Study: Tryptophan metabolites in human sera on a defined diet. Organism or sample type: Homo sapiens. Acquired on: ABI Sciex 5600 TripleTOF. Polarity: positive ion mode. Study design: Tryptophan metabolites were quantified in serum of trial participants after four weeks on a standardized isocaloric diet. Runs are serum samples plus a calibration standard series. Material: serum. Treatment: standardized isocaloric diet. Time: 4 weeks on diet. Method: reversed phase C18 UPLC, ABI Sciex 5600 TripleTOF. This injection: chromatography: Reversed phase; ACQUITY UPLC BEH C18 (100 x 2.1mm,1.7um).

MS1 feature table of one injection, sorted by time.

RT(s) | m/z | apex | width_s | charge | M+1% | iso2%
428 | 70.996 | 8.3e1 | 57 | - | - | -
428 | 218.951 | 7.6e1 | 16 | - | - | -
430 | 124.976 | 6.7e2 | 23 | - | - | -
430 | 229.166 | 6.6e2 | 11 | - | - | -
430 | 122.107 | 6.3e2 | 21 | - | - | -
430 | 195.933 | 6.1e2 | 21 | - | - | -
430 | 98.969 | 5.9e2 | 25 | - | - | -
430 | 220.134 | 5.8e2 | 11 | - | - | -
430 | 97.974 | 5.6e2 | 18 | - | - | -
430 | 113.973 | 5.5e2 | 21 | - | - | -
430 | 241.278 | 5.4e2 | 11 | - | - | -
430 | 136.074 | 5.3e2 | 18 | - | - | -
430 | 186.975 | 5.3e2 | 14 | - | - | -
430 | 115.974 | 5.2e2 | 25 | - | - | -
430 | 231.201 | 5.0e2 | 9 | 1 | 24 | -
430 | 236.192 | 4.8e2 | 11 | - | - | -
430 | 369.291 | 4.1e2 | 11 | - | - | -
430 | 195.123 | 3.9e2 | 11 | - | - | -
430 | 223.118 | 3.8e2 | 16 | - | - | -
430 | 190.952 | 3.4e2 | 21 | - | - | -
430 | 141.972 | 3.2e2 | 28 | - | - | -
430 | 336.172 | 3.2e2 | 23 | - | - | -
430 | 221.139 | 3.2e2 | 9 | - | - | -
430 | 84.966 | 3.1e2 | 28 | - | - | -
430 | 124.098 | 3.0e2 | 12 | - | - | -
430 | 221.179 | 2.9e2 | 9 | - | - | -
430 | 393.343 | 2.7e2 | 11 | - | - | -
430 | 167.123 | 2.6e2 | 18 | - | - | -
430 | 71.934 | 2.6e2 | 18 | - | - | -
430 | 100.965 | 2.6e2 | 25 | - | - | -
430 | 279.150 | 2.6e2 | 16 | - | - | -
430 | 383.343 | 2.5e2 | 14 | - | - | -
430 | 141.000 | 2.3e2 | 18 | - | - | -
430 | 140.106 | 2.3e2 | 9 | - | - | -
430 | 114.101 | 2.3e2 | 18 | - | - | -
430 | 104.016 | 2.3e2 | 9 | - | - | -
430 | 161.028 | 2.2e2 | 11 | - | - | -
430 | 85.947 | 2.2e2 | 16 | - | - | -
430 | 90.955 | 2.1e2 | 9 | - | - | -
430 | 213.136 | 2.1e2 | 25 | - | - | -
430 | 99.052 | 2.1e2 | 12 | - | - | -
430 | 143.046 | 2.1e2 | 12 | - | - | -
430 | 99.958 | 1.9e2 | 11 | - | - | -
430 | 123.065 | 1.9e2 | 51 | - | - | -
430 | 91.061 | 1.9e2 | 12 | - | - | -
430 | 237.136 | 1.8e2 | 12 | - | - | -
430 | 329.198 | 1.8e2 | 9 | - | - | -
430 | 188.089 | 1.7e2 | 14 | - | - | -
430 | 108.090 | 1.7e2 | 25 | - | - | -
430 | 212.186 | 1.7e2 | 7 | - | - | -
430 | 186.166 | 1.6e2 | 12 | - | - | -
430 | 111.975 | 1.5e2 | 16 | - | - | -
430 | 167.934 | 1.5e2 | 53 | - | - | -
430 | 234.118 | 1.5e2 | 60 | - | - | -
430 | 207.158 | 1.4e2 | 16 | - | - | -
430 | 251.154 | 1.4e2 | 28 | - | - | -
430 | 186.240 | 1.3e2 | 21 | - | - | -
430 | 91.513 | 1.3e2 | 9 | - | - | -
430 | 278.255 | 1.3e2 | 16 | - | - | -
430 | 116.985 | 1.3e2 | 34 | - | - | -
430 | 104.079 | 1.2e2 | 21 | - | - | -
430 | 209.106 | 1.1e2 | 16 | - | - | -
430 | 182.102 | 1.1e2 | 12 | - | - | -
430 | 177.108 | 1.0e2 | 21 | - | - | -
430 | 258.916 | 9.4e1 | 16 | - | - | -
430 | 86.103 | 9.0e1 | 32 | - | - | -
430 | 115.949 | 8.4e1 | 28 | - | - | -
430 | 110.018 | 8.2e1 | 62 | - | - | -
430 | 86.066 | 8.1e1 | 67 | - | - | -
430 | 185.003 | 7.9e1 | 14 | - | - | -
430 | 105.078 | 7.2e1 | 16 | - | - | -
430 | 153.068 | 7.2e1 | 23 | - | - | -
430 | 280.127 | 6.5e1 | 23 | - | - | -
432 | 225.282 | 2.2e2 | 21 | - | - | -
432 | 386.321 | 1.4e2 | 16 | - | - | -
432 | 225.984 | 1.0e2 | 21 | - | - | -
432 | 170.111 | 7.1e1 | 21 | - | - | -
432 | 174.131 | 5.6e1 | 16 | - | - | -
432 | 255.260 | 3.9e1 | 21 | - | - | -
435 | 132.057 | 3.4e2 | 9 | - | - | -
435 | 193.142 | 1.9e2 | 28 | - | - | -
435 | 211.154 | 1.6e2 | 9 | - | - | -
435 | 234.007 | 1.5e2 | 21 | - | - | -
435 | 158.097 | 6.4e1 | 23 | - | - | -
435 | 81.943 | 4.8e1 | 18 | - | - | -
435 | 121.038 | 3.4e1 | 21 | - | - | -
437 | 303.141 | 2.9e2 | 14 | - | - | -
437 | 155.096 | 1.2e2 | 30 | - | - | -
437 | 279.192 | 1.1e2 | 14 | - | - | -
437 | 171.097 | 1.0e2 | 57 | - | - | -
437 | 237.173 | 9.0e1 | 18 | - | - | -
437 | 295.248 | 7.0e1 | 16 | - | - | -
437 | 87.951 | 6.8e1 | 18 | - | - | -
439 | 94.973 | 1.9e2 | 25 | - | - | -
439 | 223.088 | 3.8e1 | 30 | - | - | -
439 | 158.168 | 3.8e1 | 21 | - | - | -
442 | 342.117 | 5.6e2 | 14 | - | - | -
442 | 293.171 | 4.2e2 | 11 | - | - | -
442 | 269.167 | 4.0e2 | 9 | - | - | -
442 | 351.197 | 3.5e2 | 28 | - | - | -
